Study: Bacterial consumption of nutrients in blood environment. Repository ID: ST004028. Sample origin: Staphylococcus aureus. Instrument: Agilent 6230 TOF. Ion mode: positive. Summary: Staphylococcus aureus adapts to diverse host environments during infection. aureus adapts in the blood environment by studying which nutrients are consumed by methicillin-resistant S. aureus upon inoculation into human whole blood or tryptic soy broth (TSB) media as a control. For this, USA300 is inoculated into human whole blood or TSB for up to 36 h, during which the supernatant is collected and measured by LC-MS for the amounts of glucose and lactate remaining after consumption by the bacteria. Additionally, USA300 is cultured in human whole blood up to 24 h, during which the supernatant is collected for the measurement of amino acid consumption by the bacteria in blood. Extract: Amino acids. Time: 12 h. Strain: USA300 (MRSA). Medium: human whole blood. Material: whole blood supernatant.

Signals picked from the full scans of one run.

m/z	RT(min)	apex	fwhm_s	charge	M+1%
195.159	13.31	1.5e4	17	-	-
170.076	13.31	9.1e3	28	-	-
292.256	13.31	8.3e3	15	-	-
191.063	13.31	6.5e3	11	-	-
263.090	13.33	1.3e4	23	-	-
270.114	13.33	1.1e4	18	-	-
254.113	13.33	8.8e3	6	-	-
150.022	13.33	6.9e3	8	-	-
305.117	13.35	8.1e3	14	-	-
199.191	13.35	7.7e3	8	-	-
273.081	13.35	7.7e3	16	-	-
176.043	13.35	7.3e3	40	-	-
296.309	13.36	3.5e4	11	1	28
245.236	13.36	2.3e4	12	-	-
148.656	13.36	2.0e4	11	-	-
182.115	13.36	1.9e4	36	-	-
112.555	13.36	1.1e4	10	-	-
238.117	13.36	8.5e3	14	-	-
315.026	13.36	6.8e3	15	-	-
270.110	13.38	1.2e4	152	-	-
265.173	13.38	8.9e3	9	-	-
381.241	13.38	7.2e3	5	-	-
223.093	13.40	1.7e4	10	-	-
369.251	13.40	1.5e4	16	-	-
236.098	13.40	1.2e4	21	-	-
232.108	13.40	9.0e3	25	-	-
113.046	13.40	7.3e3	14	-	-
337.059	13.40	6.7e3	17	-	-
258.231	13.40	6.6e3	15	-	-
158.968	13.41	8.9e3	13	-	-
248.096	13.43	1.2e4	9	-	-
127.047	13.45	2.4e4	9	-	-
210.102	13.45	2.0e4	23	-	-
287.092	13.45	1.1e4	47	-	-
189.063	13.45	8.4e3	8	-	-
506.511	13.45	8.1e3	9	-	-
506.764	13.45	7.4e3	8	-	-
76.037	13.46	1.3e4	30	-	-
285.095	13.46	1.1e4	25	-	-
263.182	13.46	8.8e3	11	-	-
272.091	13.46	7.7e3	20	-	-
336.323	13.46	6.6e3	44	-	-
271.109	13.48	1.5e4	5	-	-
188.059	13.48	7.7e3	16	-	-
104.061	13.48	6.6e3	22	-	-
537.306	13.50	9.2e3	15	3	62
158.081	13.50	7.4e3	23	-	-
248.091	13.51	1.3e4	22	-	-
249.106	13.51	1.2e4	11	-	-
233.081	13.51	1.1e4	6	-	-
307.131	13.51	8.2e3	17	-	-
425.293	13.51	8.0e3	24	-	-
403.228	13.51	8.0e3	18	-	-
213.148	13.51	7.7e3	7	-	-
242.237	13.53	1.8e4	9	-	-
196.094	13.53	1.4e4	15	-	-
257.236	13.53	7.9e3	11	-	-
296.152	13.53	6.9e3	13	-	-
309.138	13.55	1.0e4	23	-	-
451.306	13.55	1.0e4	20	-	-
246.122	13.55	9.0e3	20	-	-
215.119	13.56	2.2e4	151	-	-
322.192	13.56	1.7e4	25	-	-
291.107	13.56	6.9e3	35	-	-
408.312	13.56	6.8e3	11	-	-
295.206	13.58	1.7e4	23	-	-
263.177	13.58	8.6e3	10	-	-
536.973	13.58	8.1e3	9	-	-
276.080	13.58	7.3e3	43	-	-
192.092	13.58	6.9e3	26	-	-
297.152	13.60	7.9e3	23	-	-
315.033	13.60	7.1e3	8	-	-
182.096	13.61	2.0e4	9	-	-
235.113	13.61	1.4e4	8	-	-
246.126	13.63	1.0e4	7	-	-
399.244	13.63	7.8e3	16	-	-
194.162	13.65	2.2e4	20	-	-
293.146	13.65	1.8e4	11	-	-
429.267	13.65	1.0e4	14	-	-
213.103	13.66	1.1e4	32	-	-
203.102	13.66	8.4e3	10	-	-
149.666	13.66	7.7e3	12	-	-
315.027	13.66	6.5e3	10	-	-
285.278	13.68	1.0e4	18	-	-
336.300	13.68	7.5e3	10	-	-
351.169	13.68	6.6e3	7	-	-
233.086	13.70	1.1e4	6	-	-
262.094	13.70	8.4e3	8	-	-
230.174	13.70	6.9e3	56	-	-
335.299	13.71	9.5e3	11	-	-
76.035	13.73	1.2e4	12	-	-
248.096	13.73	1.2e4	6	-	-
327.116	13.73	9.1e3	19	-	-
200.034	13.73	8.2e3	5	-	-
172.088	13.73	7.7e3	23	-	-
142.077	13.73	6.7e3	4	-	-
106.951	13.75	1.1e4	308	-	-
238.114	13.75	1.0e4	11	-	-
188.061	13.75	7.4e3	16	-	-
280.263	13.75	6.5e3	304	-	-
272.089	13.76	7.2e3	21	-	-
182.069	13.78	1.7e4	14	-	-
310.059	13.78	8.6e3	42	-	-
307.132	13.78	8.5e3	11	-	-
271.108	13.80	1.7e4	71	-	-
281.153	13.80	9.8e3	46	-	-
587.279	13.80	9.1e3	449	-	-
309.143	13.80	9.0e3	13	-	-
56.974	13.81	8.7e3	48	-	-
213.144	13.83	9.2e3	24	-	-
104.058	13.83	7.3e3	9	-	-
236.097	13.85	1.1e4	12	-	-
445.296	13.85	9.1e3	18	-	-
147.980	13.85	9.0e3	296	-	-
263.175	13.85	8.3e3	19	-	-
459.311	13.85	7.8e3	14	-	-
142.081	13.85	7.7e3	7	-	-
292.209	13.85	7.1e3	5	-	-
413.230	13.85	6.8e3	17	-	-
200.037	13.86	9.0e3	6	-	-
176.141	13.88	6.7e3	70	-	-
127.048	13.90	2.7e4	26	-	-
170.075	13.90	7.9e3	8	-	-
279.214	13.90	7.8e3	62	-	-
268.251	13.91	9.8e3	16	-	-
246.124	13.91	9.7e3	9	-	-
305.126	13.91	8.7e3	22	-	-
296.160	13.91	7.3e3	15	-	-
199.129	13.91	7.0e3	13	-	-
293.144	13.93	1.9e4	27	-	-
223.093	13.93	1.5e4	30	-	-
235.117	13.93	1.4e4	20	-	-
263.092	13.93	1.4e4	47	-	-
188.058	13.93	8.3e3	84	-	-
399.245	13.93	7.6e3	21	-	-
151.627	13.95	2.3e4	23	-	-
311.152	13.95	1.8e4	147	-	-
310.208	13.95	1.5e4	24	-	-
238.118	13.95	8.1e3	8	-	-
276.084	13.95	6.7e3	22	-	-
322.190	13.96	1.8e4	104	-	-
255.228	13.96	1.0e4	23	-	-
159.014	13.96	8.4e3	8	-	-
303.096	13.96	8.3e3	20	-	-
254.237	13.98	2.4e4	17	-	-
309.140	13.98	1.0e4	23	-	-
272.095	13.98	6.5e3	30	-	-
228.100	14.00	1.9e4	45	-	-
249.108	14.00	1.3e4	34	-	-
84.995	14.00	1.1e4	25	-	-
285.102	14.00	1.1e4	26	-	-
222.112	14.00	1.0e4	24	-	-
277.136	14.00	8.2e3	7	-	-
179.541	14.00	7.0e3	34	-	-
351.172	14.00	6.8e3	10	-	-
235.122	14.01	1.5e4	11	-	-
281.248	14.01	9.4e3	23	-	-
336.320	14.01	7.2e3	17	-	-
236.101	14.03	1.1e4	16	-	-
200.030	14.03	7.5e3	7	-	-
205.061	14.05	1.4e4	51	-	-
233.085	14.05	1.1e4	28	-	-
280.181	14.05	6.9e3	6	-	-
257.132	14.06	8.7e3	87	-	-
313.998	14.06	6.9e3	6	-	-
76.037	14.08	1.2e4	8	-	-
142.082	14.08	6.6e3	6	-	-
223.096	14.10	1.4e4	8	-	-
327.136	14.10	9.1e3	8	-	-
254.108	14.10	7.8e3	5	-	-
251.236	14.10	6.5e3	123	-	-
287.093	14.11	1.0e4	51	-	-
203.096	14.11	6.8e3	16	-	-
237.111	14.13	2.6e4	150	-	-
251.121	14.13	2.0e4	72	-	-
327.075	14.15	9.1e3	17	-	-
303.094	14.16	8.2e3	40	-	-
490.227	14.16	7.0e3	113	-	-
520.344	14.16	6.8e3	80	-	-
307.133	14.18	8.1e3	9	-	-
193.155	14.18	7.4e3	66	-	-
249.186	14.20	7.7e3	6	-	-
380.340	14.20	6.4e3	122	-	-
182.104	14.21	2.1e4	21	-	-
279.144	14.21	1.3e4	27	-	-
238.114	14.21	9.3e3	16	-	-
280.168	14.21	6.7e3	15	-	-
247.192	14.23	1.4e4	30	-	-
175.029	14.23	1.1e4	6	-	-
203.101	14.23	7.1e3	6	-	-
171.091	14.25	1.5e4	34	-	-
351.189	14.25	7.3e3	15	-	-
276.084	14.26	7.0e3	18	-	-
127.048	14.28	2.7e4	10	-	-
291.112	14.28	7.1e3	55	-	-
228.099	14.30	2.0e4	36	-	-
76.037	14.30	1.5e4	16	-	-
327.120	14.30	9.2e3	7	-	-
236.138	14.30	6.8e3	11	-	-
182.114	14.31	2.1e4	9	-	-
297.280	14.31	9.1e3	27	-	-
305.130	14.31	8.4e3	12	-	-
142.082	14.31	7.1e3	8	-	-
132.099	14.33	1.5e4	90	-	-
158.968	14.33	9.0e3	42	-	-
254.110	14.33	7.7e3	11	-	-
189.062	14.33	7.3e3	30	-	-
295.154	14.35	2.9e4	143	-	-
249.107	14.36	1.3e4	46	-	-
225.208	14.36	1.1e4	21	-	-
232.108	14.38	9.0e3	30	-	-
351.182	14.40	8.0e3	25	-	-
182.992	14.40	6.6e3	15	-	-
233.089	14.41	1.1e4	11	-	-
238.118	14.41	9.3e3	21	-	-
273.168	14.43	7.6e3	154	-	-
127.032	14.45	2.8e4	17	-	-
127.069	14.45	2.6e4	17	-	-
196.093	14.45	1.5e4	84	-	-
217.044	14.45	1.4e4	23	-	-
200.034	14.45	9.0e3	20	-	-
290.233	14.45	8.2e3	18	-	-
199.132	14.45	8.1e3	9	-	-
273.089	14.46	7.0e3	9	-	-
115.081	14.48	1.1e4	87	-	-
216.074	14.48	7.6e3	9	-	-
251.176	14.48	7.0e3	7	-	-
408.311	14.48	6.6e3	24	-	-
297.152	14.50	7.9e3	27	-	-
191.065	14.50	7.5e3	65	-	-
175.026	14.51	1.3e4	92	-	-
144.116	14.51	1.2e4	8	-	-
246.124	14.51	9.6e3	72	-	-
104.060	14.51	7.3e3	26	-	-
222.113	14.53	1.0e4	5	-	-
199.136	14.55	6.6e3	5	-	-
307.264	14.56	1.1e4	26	-	-
327.076	14.56	9.1e3	14	-	-
277.144	14.56	8.7e3	10	-	-
230.175	14.56	6.4e3	74	-	-
381.211	14.58	6.9e3	41	-	-
279.211	14.58	6.8e3	13	-	-
281.156	14.61	9.8e3	11	-	-
199.132	14.61	6.8e3	15	-	-
112.554	14.63	1.2e4	87	-	-
189.059	14.63	7.7e3	14	-	-
192.093	14.63	6.6e3	23	-	-
158.968	14.65	1.0e4	19	-	-
307.138	14.65	9.3e3	35	-	-
296.158	14.65	6.8e3	10	-	-
149.578	14.66	9.0e3	82	-	-
223.096	14.68	1.5e4	43	-	-
232.104	14.68	8.9e3	15	-	-
172.087	14.68	8.1e3	52	-	-
305.130	14.68	8.0e3	8	-	-
323.177	14.68	7.7e3	14	-	-
142.080	14.71	8.2e3	15	-	-
263.170	14.73	9.8e3	52	-	-
272.091	14.73	7.9e3	51	-	-
76.035	14.75	1.7e4	45	-	-
171.090	14.75	1.3e4	8	-	-
144.120	14.75	1.3e4	87	-	-
135.014	14.75	7.5e3	86	-	-
279.146	14.76	1.4e4	11	-	-
203.099	14.76	7.1e3	10	-	-
233.090	14.78	1.1e4	13	-	-
251.176	14.78	6.9e3	8	-	-
264.219	14.80	1.4e4	32	-	-
250.108	14.80	1.0e4	91	-	-
254.112	14.80	7.9e3	8	-	-
189.063	14.80	7.2e3	16	-	-
264.216	14.81	1.5e4	11	-	-
263.172	14.81	9.9e3	21	-	-
381.215	14.81	7.9e3	38	-	-
219.059	14.81	7.1e3	73	-	-
295.206	14.83	1.9e4	95	-	-
351.177	14.83	8.0e3	16	-	-
265.177	14.85	1.1e4	88	-	-
213.104	14.85	1.1e4	84	-	-
302.966	14.86	7.0e3	19	-	-
285.102	14.88	1.0e4	41	-	-
250.181	14.90	2.5e4	121	-	-
205.058	14.90	1.3e4	9	-	-
200.027	14.90	9.1e3	21	-	-
232.106	14.90	9.1e3	19	-	-
287.092	14.90	8.3e3	47	-	-
223.099	14.91	1.4e4	12	-	-
399.249	14.91	7.5e3	12	-	-
276.081	14.91	7.3e3	36	-	-
272.094	14.91	6.9e3	12	-	-
303.096	14.93	8.1e3	17	-	-
307.137	14.95	8.2e3	14	-	-
127.049	14.96	2.8e4	19	-	-
293.149	14.98	1.9e4	58	-	-
228.198	14.98	7.7e3	123	-	-
196.094	15.00	1.6e4	116	-	-
199.133	15.00	7.7e3	14	-	-
172.089	15.00	7.2e3	38	-	-
303.093	15.01	7.4e3	7	-	-
251.176	15.01	7.2e3	13	-	-
182.107	15.03	2.2e4	31	-	-
235.125	15.03	1.6e4	12	-	-
171.092	15.03	1.4e4	59	-	-
236.086	15.03	8.9e3	30	-	-
280.174	15.03	8.1e3	10	-	-
293.144	15.05	1.9e4	11	-	-
281.154	15.05	9.0e3	16	-	-
307.142	15.05	8.7e3	18	-	-
287.095	15.05	8.5e3	10	-	-
273.083	15.05	6.4e3	9	-	-
132.098	15.06	1.6e4	28	-	-
222.111	15.06	1.1e4	60	-	-
277.142	15.06	1.0e4	19	-	-
351.183	15.06	8.0e3	46	-	-
209.187	15.06	7.2e3	12	-	-
302.966	15.06	7.1e3	12	-	-
222.109	15.08	9.6e3	8	-	-
216.075	15.10	7.8e3	9	-	-
182.991	15.10	7.3e3	48	-	-
218.153	15.10	6.8e3	19	-	-
271.108	15.11	1.6e4	57	-	-
263.091	15.11	1.4e4	34	-	-
203.061	15.11	1.4e4	31	-	-
233.088	15.11	1.1e4	32	-	-
296.161	15.15	7.4e3	24	-	-
265.175	15.16	1.1e4	48	-	-
399.248	15.16	8.1e3	50	-	-
127.069	15.18	2.8e4	22	-	-
191.065	15.18	7.3e3	18	-	-
154.075	15.18	6.6e3	51	-	-
311.155	15.20	1.7e4	11	-	-
213.102	15.20	1.1e4	12	-	-
263.169	15.20	8.9e3	9	-	-
249.105	15.24	1.2e4	8	-	-
281.161	15.24	1.1e4	14	-	-
210.105	15.26	2.1e4	126	-	-
307.136	15.26	8.4e3	13	-	-
319.149	15.26	6.8e3	12	-	-
315.033	15.28	7.8e3	7	-	-
309.143	15.29	1.1e4	43	-	-
303.094	15.29	7.5e3	8	-	-
323.181	15.29	7.3e3	10	-	-
132.098	15.31	1.6e4	14	-	-
236.090	15.31	8.9e3	12	-	-
178.125	15.33	3.3e4	163	-	-
295.207	15.33	1.8e4	37	-	-
223.094	15.33	1.4e4	35	-	-
327.139	15.33	7.8e3	24	-	-
291.115	15.33	7.5e3	20	-	-
297.144	15.33	7.2e3	4	-	-
127.031	15.34	2.9e4	22	-	-
213.146	15.34	9.8e3	98	-	-
327.075	15.34	9.4e3	24	-	-
272.092	15.34	8.2e3	29	-	-
323.043	15.34	8.1e3	90	-	-
254.108	15.34	7.1e3	13	-	-
383.152	15.36	2.2e4	73	1	27
293.145	15.36	1.9e4	20	-	-
235.124	15.36	1.5e4	19	-	-
249.108	15.36	1.3e4	29	-	-
205.061	15.36	1.3e4	34	-	-
158.968	15.36	9.2e3	8	-	-
279.145	15.38	1.2e4	10	-	-
249.185	15.38	1.2e4	84	-	-
381.215	15.38	7.8e3	242	-	-
279.214	15.38	7.3e3	44	-	-
219.061	15.38	7.2e3	11	-	-
251.122	15.41	1.9e4	21	-	-
307.139	15.43	8.2e3	4	-	-
238.115	15.44	1.0e4	57	-	-
294.017	15.44	9.7e3	6	-	-
281.156	15.44	9.1e3	18	-	-
176.142	15.49	6.4e3	55	-	-
213.104	15.51	1.1e4	23	-	-
238.116	15.51	8.6e3	7	-	-
200.027	15.54	1.0e4	12	-	-
229.122	15.56	1.5e4	27	-	-
262.091	15.58	9.7e3	9	-	-
84.995	15.59	1.2e4	88	-	-
249.101	15.59	1.2e4	11	-	-
291.102	15.59	7.4e3	8	-	-
229.119	15.63	1.7e4	5	-	-
108.547	15.63	6.7e3	20	-	-
205.057	15.64	1.4e4	21	-	-
115.080	15.64	1.1e4	17	-	-
192.100	15.64	7.0e3	11	-	-
193.090	15.66	2.2e4	149	-	-
295.149	15.68	1.6e4	4	-	-
333.028	15.68	6.8e3	18	-	-
132.075	15.69	3.1e4	52	-	-
199.025	15.69	2.7e4	13	-	-
182.106	15.69	2.3e4	30	-	-
327.082	15.69	1.1e4	6	-	-
305.118	15.69	1.0e4	13	-	-
322.241	15.69	8.1e3	13	-	-
189.061	15.69	7.9e3	39	-	-
115.552	15.69	7.1e3	46	-	-
208.057	15.71	3.4e4	29	-	-
285.095	15.71	1.1e4	14	-	-
222.105	15.71	1.0e4	9	-	-
